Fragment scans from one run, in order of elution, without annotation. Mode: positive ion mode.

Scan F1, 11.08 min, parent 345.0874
peak_mz      intensity
-------------------------
168.001      3
329.060      3
330.074      100
331.079      19

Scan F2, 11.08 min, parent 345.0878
peak_mz      intensity
-------------------------
329.071      3
330.073      100
331.079      17
332.075      4

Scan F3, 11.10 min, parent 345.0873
peak_mz      intensity
-------------------------
329.070      4
330.075      100
331.077      16
332.079      2

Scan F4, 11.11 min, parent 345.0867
peak_mz      intensity
-------------------------
329.065      4
330.075      100
331.078      17

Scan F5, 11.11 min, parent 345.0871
peak_mz      intensity
-------------------------
329.066      4
330.075      100
331.078      16
332.081      2

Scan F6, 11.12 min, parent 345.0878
peak_mz      intensity
-------------------------
329.066      4
330.074      100
331.077      17

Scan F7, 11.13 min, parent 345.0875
peak_mz      intensity
-------------------------
329.065      4
330.074      100
331.078      17
332.078      2

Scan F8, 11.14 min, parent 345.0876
peak_mz      intensity
-------------------------
329.065      4
330.074      100
331.078      16
332.080      2

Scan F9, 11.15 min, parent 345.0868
peak_mz      intensity
-------------------------
329.068      3
330.074      100
331.078      16
332.080      2

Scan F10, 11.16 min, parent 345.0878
peak_mz      intensity
-------------------------
329.066      3
330.074      100
331.078      15
332.081      3

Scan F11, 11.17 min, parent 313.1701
peak_mz      intensity
-------------------------
69.034       52
125.100      18
158.068      19
171.075      19
173.089      18
177.156      23
198.120      20
201.127      30
213.131      18
215.071      18
225.132      23
248.148      26
254.060      36
267.174      18
282.055      86
285.181      18
295.174      58
300.064      100

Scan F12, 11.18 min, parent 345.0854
peak_mz      intensity
-------------------------
329.065      4
330.074      100
331.078      17

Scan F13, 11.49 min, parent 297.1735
peak_mz      intensity
-------------------------
185.104      17
197.098      28
199.114      42
211.120      25
213.128      47
214.131      16
225.129      50
227.140      53
237.132      32
238.137      20
239.143      37
241.130      23
250.163      14
252.156      14
254.138      20
255.136      100
255.193      22
269.190      95
270.190      17
279.180      16
280.179      15
281.188      98

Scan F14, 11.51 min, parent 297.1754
peak_mz      intensity
-------------------------
183.079      17
185.096      26
197.091      35
199.142      21
211.111      28
213.124      39
223.115      16
225.126      27
226.132      16
227.144      44
237.131      42
238.135      17
239.140      40
242.130      16
251.146      16
254.125      29
255.136      100
256.144      26
269.190      80
270.190      20
279.174      21
281.194      48

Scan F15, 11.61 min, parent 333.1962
peak_mz      intensity
-------------------------
69.068       17
71.087       14
109.098      6
131.090      6
141.073      6
144.058      6
145.064      11
159.080      100
160.086      8
169.080      6
173.095      14
174.107      5
177.055      6
185.061      22
189.055      11
189.091      6
191.072      14
203.070      49
204.068      8
205.085      9
217.089      16
231.100      16

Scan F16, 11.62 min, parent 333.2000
peak_mz      intensity
-------------------------
69.072       9
71.088       13
109.100      11
110.109      7
131.087      6
133.097      8
147.075      11
159.081      100
160.086      15
161.082      8
169.105      7
171.080      8
173.095      15
185.062      31
189.052      22
189.085      6
191.067      18
203.072      59
205.091      22
213.090      7
217.093      15
231.097      9

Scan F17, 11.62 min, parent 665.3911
peak_mz      intensity
-------------------------
159.077      8
189.060      6
191.067      12
203.071      100
204.080      10
205.085      12
217.082      4
220.107      5
227.147      4
231.099      6
245.119      9
259.136      20
259.267      5
273.146      6
288.179      4
297.187      14
315.194      21
316.196      5
316.244      5
333.204      23
630.547      4

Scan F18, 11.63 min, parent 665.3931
peak_mz      intensity
-------------------------
111.115      5
159.080      13
185.086      5
191.069      17
192.067      5
203.071      100
204.076      19
205.088      18
217.084      5
227.136      5
231.098      7
232.103      6
245.116      12
259.136      29
260.136      7
297.191      11
315.198      28
316.207      8
333.194      13

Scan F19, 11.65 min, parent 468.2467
peak_mz      intensity
-------------------------
125.097      8
159.091      10
171.079      18
173.096      17
185.098      13
187.082      7
197.093      15
199.122      9
211.116      10
213.127      9
215.149      13
225.127      100
226.130      12
227.142      12
239.143      20
245.157      11
253.155      8
255.193      8
281.192      59
282.191      17
298.192      11
299.196      17

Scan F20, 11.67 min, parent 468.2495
peak_mz      intensity
-------------------------
109.099      8
125.095      12
159.076      10
171.083      10
173.099      12
185.094      7
189.094      11
197.097      11
211.115      12
213.122      13
215.138      16
225.127      100
226.130      16
227.142      9
228.144      7
239.145      19
240.148      12
245.151      10
281.190      54
282.197      20
298.188      10
299.204      17

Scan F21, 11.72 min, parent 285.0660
peak_mz      intensity
-------------------------
191.082      31
242.054      82
243.060      26
247.043      32
270.051      100

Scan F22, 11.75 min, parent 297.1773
peak_mz      intensity
-------------------------
109.103      13
157.059      14
159.085      15
171.082      27
173.107      13
185.098      29
187.109      14
195.117      15
197.094      15
199.111      31
201.125      37
209.092      29
213.087      13
213.127      66
225.136      16
227.141      74
241.124      32
254.134      17
255.137      90
269.195      100
270.192      29
279.175      40

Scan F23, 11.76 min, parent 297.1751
peak_mz      intensity
-------------------------
144.085      10
171.079      18
171.116      9
173.093      9
183.081      9
185.104      11
199.109      32
201.130      17
202.132      8
213.125      53
214.122      18
224.127      10
225.133      9
227.145      33
237.128      19
241.115      18
254.129      18
255.136      52
256.152      9
269.191      100
270.191      32
279.175      14

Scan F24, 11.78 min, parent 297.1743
peak_mz      intensity
-------------------------
159.083      10
183.091      10
185.095      27
187.108      10
199.109      17
201.128      17
213.127      59
214.128      10
223.113      12
227.143      42
227.223      8
228.145      8
237.123      19
240.144      9
241.122      17
254.129      20
255.140      49
256.141      15
269.194      100
270.200      11
279.174      13
280.184      8

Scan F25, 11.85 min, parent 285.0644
peak_mz      intensity
-------------------------
158.121      37
167.036      53
191.130      41
242.055      72
270.050      100

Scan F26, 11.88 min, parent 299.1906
peak_mz      intensity
-------------------------
81.070       27
95.085       21
107.085      21
109.100      20
131.086      19
143.089      29
145.101      26
157.100      27
159.116      35
169.100      19
183.119      19
185.130      30
187.150      18
197.133      18
199.144      24
200.158      25
211.146      40
213.165      21
225.162      30
253.199      100
254.198      22
281.186      24

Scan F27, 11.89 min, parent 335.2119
peak_mz      intensity
-------------------------
81.071       25
93.070       23
95.085       29
105.070      39
107.084      24
131.087      27
133.102      23
143.088      23
145.101      34
157.102      23
159.117      30
171.115      25
173.130      23
183.118      22
187.152      24
197.136      44
199.149      20
211.151      31
225.163      29
253.195      100
254.198      26
299.197      28

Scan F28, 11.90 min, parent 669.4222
peak_mz      intensity
-------------------------
187.146      2
213.166      3
225.162      3
253.194      38
254.201      7
269.185      3
271.208      22
272.209      5
281.189      12
282.192      3
287.205      5
299.200      100
300.203      20
301.210      3
317.210      20
318.213      4
335.221      17
336.226      3

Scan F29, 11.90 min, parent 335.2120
peak_mz      intensity
-------------------------
81.068       24
93.070       21
95.087       18
105.070      26
107.085      23
119.086      21
131.085      25
143.087      24
145.100      31
147.117      23
157.100      18
159.119      34
171.117      18
183.116      23
185.135      26
187.147      22
197.132      27
199.152      23
211.151      28
225.165      24
253.199      100
254.196      31

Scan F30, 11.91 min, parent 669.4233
peak_mz      intensity
-------------------------
135.120      2
211.146      3
213.166      4
225.168      2
253.195      46
254.199      8
263.179      2
271.207      23
272.205      6
281.188      15
282.192      2
287.200      6
299.202      100
300.206      21
317.211      21
318.217      4
335.221      15
336.224      5

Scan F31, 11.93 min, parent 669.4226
peak_mz      intensity
-------------------------
213.160      2
225.162      3
253.197      40
254.200      9
263.181      2
269.193      2
271.206      27
272.211      7
281.192      9
287.199      4
299.201      100
300.204      20
317.214      20
318.214      4
335.222      19
336.223      4

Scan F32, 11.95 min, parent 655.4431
peak_mz      intensity
-------------------------
109.100      5
159.117      5
161.132      10
185.131      6
197.137      8
199.148      19
200.152      6
201.165      23
202.164      7
211.150      13
239.175      5
253.194      6
257.226      17
267.211      100
268.217      13
285.222      97
286.226      19
299.201      22
299.254      7
303.235      38
304.238      5
335.232      5

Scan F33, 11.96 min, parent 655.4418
peak_mz      intensity
-------------------------
161.131      6
185.131      8
189.167      6
197.134      7
199.147      16
201.164      19
211.148      15
213.167      7
217.152      6
229.168      6
253.192      7
257.224      10
267.214      97
268.216      24
271.193      6
285.224      100
286.221      11
299.203      14
300.195      7
303.231      35
304.238      7
335.214      6

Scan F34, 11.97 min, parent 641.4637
peak_mz      intensity
-------------------------
159.119      7
161.139      5
171.117      7
185.137      7
197.135      9
199.149      17
200.155      7
201.166      28
202.171      4
211.150      9
215.180      9
217.159      5
225.164      7
229.158      6
257.228      10
267.212      100
268.219      22
285.222      90
286.221      24
303.236      31
304.235      8
412.213      4

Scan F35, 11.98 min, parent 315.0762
peak_mz      intensity
-------------------------
107.088      2
109.101      5
157.100      2
168.003      7
197.133      4
199.154      2
211.148      4
213.168      2
223.115      2
253.195      14
271.206      2
299.205      5
300.063      100
301.065      15
302.063      2

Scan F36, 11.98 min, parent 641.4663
peak_mz      intensity
-------------------------
149.135      7
159.117      9
185.130      10
187.154      5
197.136      7
199.148      27
200.166      5
201.165      31
202.164      6
211.155      11
212.157      6
227.178      8
229.165      6
239.180      9
257.226      10
267.214      79
268.211      23
285.220      100
286.230      19
303.232      41
304.238      5
321.257      5

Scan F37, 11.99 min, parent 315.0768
peak_mz      intensity
-------------------------
168.008      4
300.063      100
301.067      18

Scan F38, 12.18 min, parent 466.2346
peak_mz      intensity
-------------------------
117.080      6
171.078      5
173.100      6
187.073      8
201.162      7
212.119      5
213.127      5
227.140      13
241.113      11
252.169      6
255.135      10
297.184      100
298.190      21
299.192      7

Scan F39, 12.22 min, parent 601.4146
peak_mz      intensity
-------------------------
171.078      22
173.099      15
175.113      22
185.094      9
215.142      9
225.130      14
227.148      20
229.170      18
281.188      11
282.191      9
283.204      23
285.224      23
297.220      10
311.232      10
339.270      15
455.300      10
565.403      100
566.406      45
567.414      15
583.419      59
584.412      35
584.480      10

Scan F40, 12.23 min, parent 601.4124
peak_mz      intensity
-------------------------
69.070       15
161.096      9
171.082      17
173.096      14
175.112      18
213.128      13
215.141      12
225.136      15
227.145      23
229.159      33
239.141      11
253.158      12
281.193      21
283.207      40
284.210      12
285.222      23
565.408      100
566.407      50
567.421      10
583.416      85
584.427      37
585.424      10

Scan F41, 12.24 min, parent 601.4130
peak_mz      intensity
-------------------------
111.113      10
171.082      27
173.098      17
175.116      18
213.130      9
215.145      13
225.131      14
227.140      30
229.159      26
245.156      22
281.195      15
283.205      27
284.205      9
285.221      31
286.227      10
297.220      11
393.339      10
565.403      100
566.410      35
567.407      17
583.423      72
584.429      28

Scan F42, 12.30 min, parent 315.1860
peak_mz      intensity
-------------------------
135.043      2
168.009      5
300.062      100
301.073      16
302.076      3

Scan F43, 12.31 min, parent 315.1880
peak_mz      intensity
-------------------------
168.003      4
229.117      2
300.064      100
301.066      20

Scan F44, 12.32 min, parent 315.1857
peak_mz      intensity
-------------------------
168.011      3
187.104      2
191.106      2
229.128      3
300.064      100
301.066      20
302.069      3
302.104      2

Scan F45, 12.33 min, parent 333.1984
peak_mz      intensity
-------------------------
81.083       6
107.087      6
109.100      20
123.080      6
131.110      6
159.081      6
177.098      7
183.113      8
191.112      20
192.104      6
203.108      6
217.122      9
225.159      6
227.100      6
229.124      100
230.126      13
231.102      7
231.142      11
241.115      12
242.134      6
243.137      17
315.188      8

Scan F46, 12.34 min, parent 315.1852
peak_mz      intensity
-------------------------
133.066      4
163.066      3
168.005      3
171.086      4
173.091      2
173.132      3
187.110      3
199.111      3
201.160      3
229.122      3
299.208      2
300.064      100
301.068      22
302.078      3

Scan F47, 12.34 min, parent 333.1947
peak_mz      intensity
-------------------------
71.049       7
81.069       7
99.082       8
107.091      9
109.103      20
128.074      8
159.087      8
171.088      8
175.108      9
187.148      7
191.107      24
192.102      7
217.119      11
225.129      8
229.123      100
230.126      20
231.103      9
231.139      9
243.138      10
255.128      9
257.134      10
315.184      9

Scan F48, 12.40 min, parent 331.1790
peak_mz      intensity
-------------------------
67.056       23
71.049       19
79.055       24
81.070       29
91.054       18
107.086      38
109.104      29
159.082      14
187.075      21
201.092      18
205.086      26
207.101      24
211.114      12
217.118      16
229.085      13
229.123      18
231.103      100
232.119      14
245.117      20
257.116      18
258.125      15
259.131      29

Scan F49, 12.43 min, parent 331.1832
peak_mz      intensity
-------------------------
67.054       40
79.054       34
81.069       20
95.085       27
105.069      21
107.085      65
109.103      36
131.086      19
159.081      26
205.086      28
211.112      30
213.094      23
227.103      18
229.128      22
231.103      100
232.107      18
239.105      26
241.117      18
243.099      19
245.114      27
257.117      19
259.139      32

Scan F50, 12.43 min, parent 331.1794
peak_mz      intensity
-------------------------
67.056       29
79.055       33
81.070       37
91.057       20
95.085       22
107.085      50
109.103      54
187.076      15
189.090      26
201.094      21
205.082      22
207.104      16
211.108      19
217.117      20
223.105      14
229.120      20
231.101      100
232.111      22
239.110      29
243.137      17
257.120      21
259.131      44

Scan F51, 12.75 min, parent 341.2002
peak_mz      intensity
-------------------------
171.125      5
183.083      5
197.093      9
197.132      6
205.145      6
211.119      6
225.134      12
227.143      5
238.139      6
239.142      31
240.140      7
252.144      5
281.191      100
282.194      25

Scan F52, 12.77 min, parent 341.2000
peak_mz      intensity
-------------------------
69.069       6
171.081      5
197.092      9
199.114      8
211.112      11
224.121      6
225.131      15
225.173      11
238.140      5
239.144      40
281.189      100
282.191      18
341.205      16

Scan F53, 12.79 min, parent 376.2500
peak_mz      intensity
-------------------------
186.073      18
191.095      21
205.077      18
208.162      20
209.124      57
210.150      20
231.120      18
245.145      20
275.176      28
292.198      100
293.191      91
294.189      20
302.186      80
303.193      43
315.197      19

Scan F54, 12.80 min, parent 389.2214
peak_mz      intensity
-------------------------
95.085       21
105.070      13
107.087      9
109.100      16
119.086      13
133.101      18
145.104      16
157.102      12
159.115      25
161.129      22
169.101      10
173.135      10
183.111      11
185.133      15
197.136      30
199.147      100
200.151      18
201.164      42
211.147      52
213.160      10
267.213      45
285.227      23

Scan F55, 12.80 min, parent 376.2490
peak_mz      intensity
-------------------------
69.070       13
209.131      60
210.146      12
218.127      14
219.143      15
220.134      13
275.184      16
292.206      72
293.190      72
294.191      28
294.240      12
302.187      100
302.280      12
303.193      27
358.242      24

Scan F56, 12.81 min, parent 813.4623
peak_mz      intensity
-------------------------
95.085       4
109.101      4
145.102      8
157.101      4
159.121      13
161.132      7
185.135      8
197.138      5
199.149      8
201.165      10
211.148      9
227.181      6
257.226      8
267.212      64
268.219      13
268.258      5
285.223      100
286.225      21
371.223      4
389.236      17
390.243      5
407.250      5

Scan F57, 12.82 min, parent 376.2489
peak_mz      intensity
-------------------------
109.098      5
109.920      6
125.066      5
161.110      6
171.084      7
191.113      7
209.127      52
210.128      19
218.128      8
275.174      16
281.188      5
292.203      60
293.189      72
294.185      32
297.226      7
302.188      100
303.191      25
304.185      9
315.207      6
358.246      27
359.262      9

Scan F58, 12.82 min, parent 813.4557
peak_mz      intensity
-------------------------
95.086       10
119.088      4
123.113      4
159.116      18
161.131      7
171.114      7
173.130      3
185.133      6
197.137      7
199.154      10
201.167      8
211.146      8
227.176      8
257.230      9
258.245      4
267.210      66
268.216      18
285.221      100
286.225      26
389.239      25
390.256      4
407.250      3

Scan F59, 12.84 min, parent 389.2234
peak_mz      intensity
-------------------------
81.073       15
93.070       13
95.084       10
105.071      20
119.086      19
143.090      11
145.105      22
159.121      22
161.135      19
169.101      12
171.120      15
175.148      12
185.134      17
197.134      34
199.148      100
200.155      16
201.165      45
202.167      14
211.150      23
225.161      11
267.206      52
285.220      27

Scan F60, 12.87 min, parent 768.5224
peak_mz      intensity
-------------------------
376.259      100
377.264      18
378.260      3
378.329      3
393.287      62
394.287      16
395.302      5

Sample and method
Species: Eremophila glabra
MS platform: micrOTOF-Q II
Material: leaf extract
Setting: eremean
Phylogenetic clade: h14
Dataset: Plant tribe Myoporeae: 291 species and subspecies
